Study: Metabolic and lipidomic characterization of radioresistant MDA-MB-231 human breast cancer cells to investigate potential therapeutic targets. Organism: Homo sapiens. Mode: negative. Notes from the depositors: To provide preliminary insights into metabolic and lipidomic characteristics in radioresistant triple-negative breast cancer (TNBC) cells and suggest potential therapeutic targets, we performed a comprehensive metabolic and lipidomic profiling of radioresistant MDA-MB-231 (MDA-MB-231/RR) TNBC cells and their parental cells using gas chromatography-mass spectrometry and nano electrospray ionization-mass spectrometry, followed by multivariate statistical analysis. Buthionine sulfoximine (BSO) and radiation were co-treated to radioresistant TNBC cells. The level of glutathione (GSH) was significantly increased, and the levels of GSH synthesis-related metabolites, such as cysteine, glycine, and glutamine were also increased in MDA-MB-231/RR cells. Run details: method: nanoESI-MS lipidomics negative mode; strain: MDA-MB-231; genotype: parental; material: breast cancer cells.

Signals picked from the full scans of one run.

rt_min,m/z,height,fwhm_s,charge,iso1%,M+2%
1.37,559.8,4.0e3,6,-,-,-
1.37,623.2,2.6e3,9,-,-,-
1.37,791.5,2.5e3,7,-,-,-
1.37,1060.6,2.2e3,2,-,-,-
1.37,807.5,5.7e3,3,1,73,-
1.37,805.5,3.5e3,1,-,-,-
1.37,589.0,3.1e3,5,-,-,-
1.37,616.4,4.9e3,2,-,-,-
1.37,557.1,3.2e3,1,-,-,-
1.37,633.0,2.7e3,9,-,-,-
1.37,1030.4,2.2e3,6,-,-,-
1.37,818.4,4.3e3,4,-,-,-
1.37,579.0,3.6e3,6,-,-,-
1.37,631.0,3.0e3,3,-,-,-
1.38,578.0,5.0e3,5,-,-,-
1.38,759.2,3.9e3,8,-,-,-
1.38,615.2,3.6e3,3,-,-,-
1.38,534.3,3.5e3,7,-,-,-
1.38,883.6,2.9e3,2,1,77,-
1.38,721.6,2.2e3,9,-,-,-
1.38,539.3,4.1e3,1,-,-,-
1.38,551.2,3.6e3,8,-,-,-
1.38,626.2,2.7e3,8,-,-,-
1.38,568.9,2.3e3,3,-,-,-
1.38,888.6,3.8e3,6,-,-,-
1.38,540.1,3.4e3,9,-,-,-
1.38,632.0,2.8e3,8,-,-,-
1.38,791.5,2.7e3,1,-,-,-
1.38,757.5,2.4e3,3,-,-,-
1.38,1039.6,2.4e3,17,-,-,-
1.38,772.5,2.3e3,3,-,-,-
1.38,582.1,4.0e3,3,-,-,-
1.38,810.1,3.4e3,18,-,-,-
1.38,911.6,2.8e3,6,-,-,-
1.38,792.4,2.4e3,4,-,-,-
1.38,845.5,2.4e3,5,-,-,-
1.38,538.1,4.5e3,13,-,-,-
1.38,776.6,2.7e3,5,-,-,-
1.38,644.1,2.2e3,2,-,-,-
1.39,587.9,5.2e3,17,-,-,-
1.39,607.3,4.1e3,13,-,-,-
1.39,834.6,3.8e3,3,-,-,-
1.39,783.5,3.4e3,3,-,-,-
1.39,577.4,3.0e3,5,-,-,-
1.39,617.5,2.8e3,6,-,-,-
1.39,758.2,4.4e3,7,-,-,-
1.39,612.9,3.7e3,13,-,-,-
1.39,558.3,3.5e3,3,-,-,-
1.39,601.0,2.7e3,12,-,-,-
1.39,833.4,3.5e3,7,-,-,-
1.39,591.3,3.0e3,4,-,-,-
1.39,550.5,2.8e3,2,-,-,-
1.39,883.6,2.7e3,2,-,-,-
1.39,776.6,2.5e3,2,-,-,-
1.39,582.5,5.2e3,1,-,-,-
1.39,550.1,4.0e3,13,-,-,-
1.39,805.3,3.3e3,3,-,-,-
1.39,832.4,2.8e3,8,-,-,-
1.39,790.8,2.6e3,1,-,-,-
1.39,1067.7,2.6e3,2,-,-,-
1.39,569.5,2.4e3,4,-,-,-
1.39,807.3,4.8e3,5,-,-,-
1.39,842.6,2.4e3,2,-,-,-
1.40,612.0,5.0e3,9,-,-,-
1.40,590.3,4.2e3,6,-,-,-
1.40,576.2,4.1e3,5,-,-,-
1.40,636.2,2.7e3,8,-,-,-
1.40,889.6,2.7e3,6,-,-,-
1.40,656.1,2.6e3,7,1,56,-
1.40,639.1,2.5e3,9,-,-,-
1.40,818.4,4.6e3,5,-,-,-
1.40,593.2,3.7e3,4,-,-,-
1.40,548.6,2.7e3,1,-,-,-
1.40,557.3,2.4e3,1,-,-,-
1.40,631.1,2.4e3,3,-,-,-
1.40,790.4,5.1e3,8,-,-,-
1.40,509.1,5.1e3,8,-,-,-
1.40,808.5,5.0e3,20,-,-,-
1.40,578.5,4.0e3,3,-,-,-
1.40,641.0,2.8e3,12,-,-,-
1.40,648.1,2.8e3,10,-,-,-
1.40,792.4,2.7e3,5,-,-,-
1.40,1037.6,2.4e3,7,-,-,-
1.40,595.2,5.6e3,6,-,-,-
1.40,614.1,3.7e3,7,-,-,-
1.40,552.0,3.1e3,2,-,-,-
1.40,640.0,3.1e3,11,-,-,-
1.40,1066.0,2.7e3,4,1,102,-
1.41,761.7,4.6e3,1,-,-,-
1.41,557.0,4.1e3,7,-,-,-
1.41,749.7,3.6e3,1,-,-,-
1.41,606.5,3.4e3,7,-,-,-
1.41,626.3,2.8e3,8,-,-,-
1.41,837.6,2.7e3,3,-,-,-
1.41,597.7,2.6e3,1,-,-,-
1.41,783.4,2.6e3,3,-,-,-
1.41,835.2,2.4e3,1,-,-,-
1.41,716.7,2.3e3,6,-,-,-
1.41,766.5,2.2e3,4,-,-,-
1.41,576.0,3.4e3,10,-,-,-
1.41,614.5,2.9e3,4,-,-,-
1.41,804.5,2.6e3,12,-,-,-
1.41,844.7,2.6e3,8,-,-,-
1.41,1012.8,2.2e3,2,-,-,-
1.41,810.6,3.5e3,9,-,-,-
1.41,775.6,2.7e3,5,-,-,-
1.41,777.4,2.3e3,9,-,-,-
1.41,888.6,3.9e3,7,-,-,-
1.41,600.3,3.7e3,3,-,-,-
1.41,630.4,2.7e3,8,-,-,-
1.41,618.3,2.6e3,1,-,-,-
1.41,624.0,2.3e3,13,-,-,-
1.41,808.4,4.9e3,6,-,-,-
1.41,758.1,4.2e3,7,-,-,-
1.41,551.5,2.9e3,1,-,-,-
1.41,722.6,2.9e3,8,-,-,-
1.41,579.8,2.5e3,3,-,-,-
1.41,821.6,2.3e3,10,-,-,-
1.42,836.7,3.4e3,1,-,-,-
1.42,640.7,2.6e3,14,-,-,-
1.42,613.7,2.6e3,1,-,-,-
1.42,857.5,2.3e3,7,-,-,-
1.42,561.4,4.6e3,1,-,-,-
1.42,748.7,4.0e3,2,-,-,-
1.42,614.1,3.9e3,6,-,-,-
1.42,819.4,3.1e3,7,-,-,-
1.42,598.5,3.0e3,7,-,-,-
1.42,569.2,2.9e3,9,-,-,-
1.42,836.1,2.6e3,4,-,-,-
1.42,630.6,2.4e3,5,-,-,-
1.42,628.3,2.3e3,7,-,-,-
1.42,580.2,4.2e3,7,-,-,-
1.42,591.1,3.0e3,11,-,-,-
1.42,600.3,3.0e3,3,-,-,-
1.42,883.5,2.7e3,4,-,-,-
1.42,1014.6,2.5e3,4,-,-,-
1.43,551.1,3.7e3,4,-,-,-
1.43,805.5,3.3e3,4,-,-,-
1.43,762.3,3.0e3,17,-,-,-
1.43,1067.6,2.9e3,11,-,-,-
1.43,1040.4,2.6e3,11,-,-,-
1.43,636.4,2.6e3,7,-,-,-
1.43,820.4,2.5e3,5,-,-,-
1.43,792.5,2.3e3,6,-,-,-
1.43,609.1,5.8e3,6,-,-,-
1.43,586.3,5.0e3,2,-,-,-
1.43,861.6,4.2e3,7,-,-,-
1.43,583.5,3.5e3,2,-,-,-
1.43,1039.9,2.4e3,9,-,-,-
1.43,883.8,2.3e3,1,-,-,-
1.43,577.9,4.3e3,2,-,-,-
1.43,617.1,4.0e3,14,-,-,-
1.43,593.1,3.7e3,6,-,-,-
1.43,599.9,2.9e3,9,-,-,-
1.43,626.1,2.7e3,9,-,-,-
1.43,744.6,2.6e3,1,-,-,-
1.43,581.8,2.6e3,1,-,-,-
1.43,623.9,2.4e3,5,-,-,-
1.43,809.3,3.6e3,5,-,-,-
1.43,589.1,3.4e3,8,-,-,-
1.43,804.5,3.1e3,9,-,-,-
1.43,642.2,2.6e3,5,-,-,-
1.43,1069.5,2.4e3,5,-,-,-
1.43,599.4,2.2e3,4,-,-,-
1.43,807.3,5.7e3,5,-,-,-
1.43,612.2,5.4e3,7,-,-,-
1.43,718.6,5.1e3,4,1,59,-
1.43,611.3,5.1e3,9,-,-,-
1.43,590.3,4.7e3,2,-,-,-
1.43,583.4,4.3e3,13,-,-,-
1.43,808.8,3.3e3,3,-,-,-
1.43,632.1,3.2e3,8,-,-,-
1.43,861.3,2.8e3,2,-,-,-
1.43,776.6,2.7e3,2,1,77,-
1.43,634.0,2.7e3,20,-,-,-
1.43,716.4,2.3e3,3,-,-,-
1.44,789.7,3.5e3,1,-,-,-
1.44,775.5,2.5e3,7,-,-,-
1.44,611.7,4.0e3,1,-,-,-
1.44,509.3,3.9e3,2,-,-,-
1.44,750.6,3.3e3,3,-,-,-
1.44,615.0,3.1e3,10,-,-,-
1.44,1068.6,2.8e3,5,-,-,-
1.44,832.7,2.5e3,5,-,-,-
1.44,608.5,4.9e3,5,-,-,-
1.44,591.5,2.4e3,1,-,-,-
1.44,596.4,5.4e3,3,1,49,-
1.44,865.5,2.2e3,6,-,-,-
1.44,593.4,4.3e3,6,-,-,-
1.44,578.5,3.8e3,1,-,-,-
1.44,600.3,3.7e3,2,-,-,-
1.44,783.9,3.3e3,2,-,-,-
1.44,832.1,3.1e3,14,-,-,-
1.44,598.1,3.1e3,11,-,-,-
1.44,816.4,2.7e3,5,-,-,-
1.44,508.3,2.2e3,8,-,-,-
1.45,560.6,3.4e3,2,-,-,-
1.45,719.6,3.2e3,6,1,62,-
1.45,597.2,3.1e3,8,-,-,-
1.45,791.5,2.5e3,4,-,-,-
